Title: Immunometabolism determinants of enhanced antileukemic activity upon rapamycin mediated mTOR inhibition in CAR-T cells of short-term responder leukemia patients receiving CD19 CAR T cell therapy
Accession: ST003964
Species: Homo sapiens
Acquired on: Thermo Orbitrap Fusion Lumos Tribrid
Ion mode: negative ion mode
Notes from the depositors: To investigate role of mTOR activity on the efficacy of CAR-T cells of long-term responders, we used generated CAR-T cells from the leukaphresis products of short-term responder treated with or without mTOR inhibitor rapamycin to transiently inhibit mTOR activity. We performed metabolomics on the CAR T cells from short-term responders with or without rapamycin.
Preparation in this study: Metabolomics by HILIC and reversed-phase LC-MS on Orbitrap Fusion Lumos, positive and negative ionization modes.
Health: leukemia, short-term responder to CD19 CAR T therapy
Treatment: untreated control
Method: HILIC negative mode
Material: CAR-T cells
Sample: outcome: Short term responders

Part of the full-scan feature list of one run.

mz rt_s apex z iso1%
475.0577 650 7.8e4 - -
453.0759 650 7.7e4 - -
483.1023 651 2.6e5 - -
505.0840 651 1.4e5 - -
264.0718 651 1.1e5 - -
338.0639 651 5.6e4 - -
220.9698 651 4.9e4 - -
513.1287 651 3.7e5 - -
290.0037 651 3.7e5 - -
119.0322 651 2.5e5 - -
85.0044 651 2.5e5 - -
535.1106 651 2.4e5 - -
76.0484 651 1.4e5 - -
261.0530 651 1.0e5 - -
118.0258 651 8.9e4 - -
709.1718 651 8.4e4 - -
257.0192 651 7.6e4 - -
99.0088 651 7.5e4 - -
316.0826 651 6.5e4 - -
217.0268 651 5.0e4 - -
201.0771 651 4.4e4 - -
512.1251 651 4.4e4 - -
116.9286 652 2.7e5 - -
731.1543 652 5.0e4 - -
75.0088 653 2.6e5 - -
87.0637 653 1.8e5 - -
294.1002 653 1.2e5 - -
152.0747 653 1.1e5 - -
209.0293 653 8.6e4 - -
175.0570 653 5.7e4 - -
85.0480 653 5.1e4 - -
346.1095 653 4.6e5 - -
368.0914 653 4.4e5 - -
233.0739 653 4.3e5 - -
324.1276 653 4.0e5 - -
172.0494 653 3.3e5 - -
105.0743 653 2.6e5 - -
739.1983 653 2.2e5 - -
250.9960 653 1.7e5 - -
291.0794 653 1.7e5 - -
